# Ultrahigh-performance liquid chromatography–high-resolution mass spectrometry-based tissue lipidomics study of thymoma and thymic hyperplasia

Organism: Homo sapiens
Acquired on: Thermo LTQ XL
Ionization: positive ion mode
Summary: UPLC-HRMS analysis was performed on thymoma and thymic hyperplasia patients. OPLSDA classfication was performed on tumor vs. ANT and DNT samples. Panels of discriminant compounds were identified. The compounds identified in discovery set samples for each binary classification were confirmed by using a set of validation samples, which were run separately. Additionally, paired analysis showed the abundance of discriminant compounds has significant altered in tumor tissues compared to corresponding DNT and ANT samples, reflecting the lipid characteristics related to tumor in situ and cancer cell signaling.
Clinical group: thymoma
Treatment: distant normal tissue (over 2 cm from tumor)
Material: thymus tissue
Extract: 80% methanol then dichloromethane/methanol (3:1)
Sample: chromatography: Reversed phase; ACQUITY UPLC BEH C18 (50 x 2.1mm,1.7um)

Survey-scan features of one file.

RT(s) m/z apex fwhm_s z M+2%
1007 601.487 1.4e4 10 - -
1007 339.335 1.2e4 6 - -
1007 917.810 1.1e4 9 - -
1007 618.370 1.0e4 7 - -
1007 241.553 1.0e4 7 - -
1007 1142.307 7.5e3 13 - -
1007 866.761 5.3e3 8 - -
1008 848.748 5.2e4 11 - -
1008 198.211 4.7e4 11 - -
1008 875.847 4.3e4 6 1 -
1008 200.086 3.3e4 5 - -
1008 273.494 1.9e4 11 - -
1008 848.832 1.9e4 7 1 -
1008 918.811 1.8e4 6 1 -
1008 966.201 1.6e4 7 - -
1008 901.891 1.5e4 13 - -
1008 225.454 1.4e4 9 - -
1008 848.708 1.3e4 7 - -
1008 952.812 1.2e4 9 - -
1008 256.264 1.0e4 9 - -
1008 198.292 9.5e3 13 - -
1008 942.822 8.9e3 13 - -
1008 848.846 8.8e3 6 - -
1008 908.765 8.6e3 11 - -
1008 338.320 8.2e3 13 - -
1008 330.264 6.6e3 33 - -
1008 486.471 6.1e3 13 - -
1009 853.726 5.6e4 15 - -
1009 283.742 5.5e4 14 - -
1009 874.696 3.4e4 9 1 -
1009 900.908 2.7e4 7 1 -
1009 900.706 2.5e4 10 1 -
1009 875.914 2.0e4 8 - -
1009 900.685 2.0e4 8 1 -
1009 856.775 1.6e4 4 - -
1009 315.497 1.1e4 7 - -
1009 943.827 1.1e4 14 - -
1009 601.452 1.0e4 6 - -
1009 198.130 9.9e3 8 - -
1009 1045.852 9.2e3 8 1 -
1009 190.857 6.7e3 6 - -
1009 124.039 5.7e3 13 - -
1009 577.477 5.3e3 8 - -
1010 198.209 3.8e4 7 - -
1010 200.087 2.5e4 6 - -
1010 874.941 1.9e4 5 1 -
1010 900.929 1.9e4 7 - -
1010 870.703 1.7e4 16 - -
1010 942.846 1.3e4 14 - -
1010 103.317 1.1e4 12 - -
1010 875.001 1.1e4 8 - -
1010 874.629 9.3e3 8 - -
1010 875.017 9.2e3 7 - -
1010 299.306 6.2e3 9 - -
1011 953.836 2.2e4 13 - -
1011 874.539 9.6e3 6 - -
1012 103.205 3.4e4 14 - -
1012 907.760 2.2e4 15 - -
1012 430.416 6.8e3 5 - -
1012 882.789 5.7e3 10 - -
1012 864.791 2.5e4 5 - -
1012 874.903 1.2e4 5 - -
1012 429.390 1.1e4 6 - -
1012 384.320 7.8e3 9 - -
1012 1071.872 7.2e3 9 - -
1012 792.706 5.3e3 11 - -
1013 384.336 3.5e4 12 1 -
1013 874.685 1.7e4 5 - -
1013 978.849 8.3e3 7 - -
1013 195.123 4.3e3 12 - -
1013 984.891 4.2e3 6 - -
1014 384.357 3.3e4 56 - -
1014 952.831 3.2e4 9 - -
1014 874.881 1.8e4 7 - -
1014 429.434 1.3e4 5 - -
1014 966.224 9.5e3 7 - -
1014 867.743 8.8e3 7 1 -
1014 287.074 6.1e3 7 - -
1014 315.505 6.1e3 7 - -
1014 190.861 5.5e3 6 - -
1014 524.621 5.4e3 5 - -
1015 914.814 3.5e4 11 1 -
1015 849.730 7.3e3 5 - -
1015 175.164 6.5e3 12 - -
1015 178.037 4.1e3 8 - -
1016 916.831 3.5e4 9 1 22
1016 387.357 3.9e3 7 - -
1017 892.823 5.6e3 4 - -
1017 471.416 4.7e3 5 - -
1017 117.102 4.0e3 6 - -
1018 943.850 7.8e3 11 - -
1018 893.754 7.3e3 8 - -
1018 709.513 6.9e3 10 - -
1018 909.729 6.8e3 6 - -
1018 893.699 6.5e3 8 - -
1018 172.133 5.7e3 10 - -
1019 133.105 4.7e3 7 - -
1019 865.794 4.6e3 6 - -
1020 429.415 1.3e4 27 - -
1020 720.553 6.8e3 6 - -
1020 835.761 6.4e3 14 - -
1021 200.080 6.8e3 11 - -
1021 790.560 6.4e3 18 - -
1021 126.055 4.3e3 7 - -
1022 905.857 3.2e4 12 - -
1022 384.336 3.0e4 17 1 -
1022 902.753 2.7e4 7 1 -
1022 902.939 1.7e4 7 - -
1022 902.692 1.4e4 6 - -
1022 121.120 1.4e4 18 - -
1022 902.649 1.1e4 6 - -
1022 384.380 7.8e3 18 - -
1022 384.312 6.7e3 13 - -
1023 903.768 3.7e4 5 - -
1023 100.650 2.7e4 9 - -
1023 219.204 2.1e4 10 - -
1023 429.447 1.4e4 12 - -
1023 1047.871 8.6e3 12 - -
1023 947.846 7.9e3 7 - -
1023 920.825 7.7e3 15 1 -
1023 332.331 6.6e3 11 - -
1023 315.512 6.4e3 8 - -
1023 1074.887 6.3e3 12 - -
1023 905.772 6.0e3 6 - -
1023 614.570 5.3e3 13 - -
1023 222.420 4.9e3 5 - -
1023 168.123 4.9e3 21 - -
1023 337.329 4.0e3 6 - -
1023 877.836 5.6e4 7 1 -
1023 225.707 1.8e4 11 - -
1023 430.416 1.0e4 5 - -
1023 225.958 9.8e3 10 - -
1023 960.893 8.8e3 13 - -
1023 604.498 6.6e3 7 - -
1023 267.983 4.7e3 30 - -
1023 275.212 4.2e3 7 - -
1024 103.429 3.7e4 11 - -
1024 876.719 3.3e4 6 1 -
1024 933.855 2.6e4 12 - -
1024 200.085 2.5e4 5 - -
1024 858.791 2.5e4 7 1 -
1024 338.329 2.0e4 10 1 -
1024 338.334 1.9e4 5 - -
1024 944.861 1.5e4 15 1 -
1024 219.454 1.1e4 8 - -
1024 986.910 9.8e3 7 1 -
1024 384.324 9.6e3 37 - -
1024 872.719 8.6e3 15 - -
1024 618.400 8.3e3 8 - -
1024 238.096 8.2e3 8 - -
1024 876.591 8.0e3 6 3 -
1024 241.565 7.7e3 8 - -
1024 877.021 7.6e3 5 - -
1024 792.831 7.2e3 12 - -
1024 103.094 5.8e3 8 - -
1024 283.548 5.8e3 8 - -
1024 320.975 4.9e3 9 - -
1024 603.505 4.9e3 13 - -
1024 200.001 4.7e3 8 - -
1025 855.741 3.7e4 11 1 -
1025 966.248 1.2e4 8 - -
1025 946.841 1.2e4 12 - -
1025 384.328 1.1e4 22 - -
1025 103.540 1.1e4 10 - -
1025 380.316 7.7e3 23 - -
1025 453.387 6.5e3 17 - -
1025 471.415 5.1e3 5 - -
1025 283.839 4.7e3 10 - -
1026 883.762 2.1e4 16 - -
1026 955.849 1.4e4 13 - -
1026 875.817 1.1e4 8 - -
1026 401.373 8.9e3 13 - -
1026 1073.886 6.7e3 10 - -
1026 1048.871 5.6e3 15 - -
1026 283.451 4.8e3 13 - -
1026 144.065 4.7e3 8 - -
1027 871.716 1.8e4 9 - -
1027 833.778 1.0e4 8 - -
1027 896.719 8.1e3 13 - -
1027 981.868 5.3e3 11 - -
1027 429.340 5.1e3 25 - -
1027 1142.316 4.5e3 10 - -
1028 876.871 1.5e4 6 - -
1028 338.325 6.8e3 19 - -
1028 720.553 5.7e3 12 - -
1028 117.102 4.2e3 7 - -
1029 954.847 2.0e4 14 - -
1029 442.400 1.6e4 18 - -
1029 876.720 1.3e4 5 - -
1029 429.368 1.1e4 67 - -
1029 860.808 9.3e3 7 - -
1029 429.393 8.7e3 13 - -
1029 877.898 7.2e3 6 - -
1029 524.642 4.7e3 6 - -
1029 216.159 4.6e3 10 - -
1029 782.722 3.9e3 23 - -
1029 577.480 3.8e3 6 - -
1030 900.830 8.7e3 9 - -
1030 834.791 8.1e3 16 1 -
1030 808.773 4.2e3 14 - -
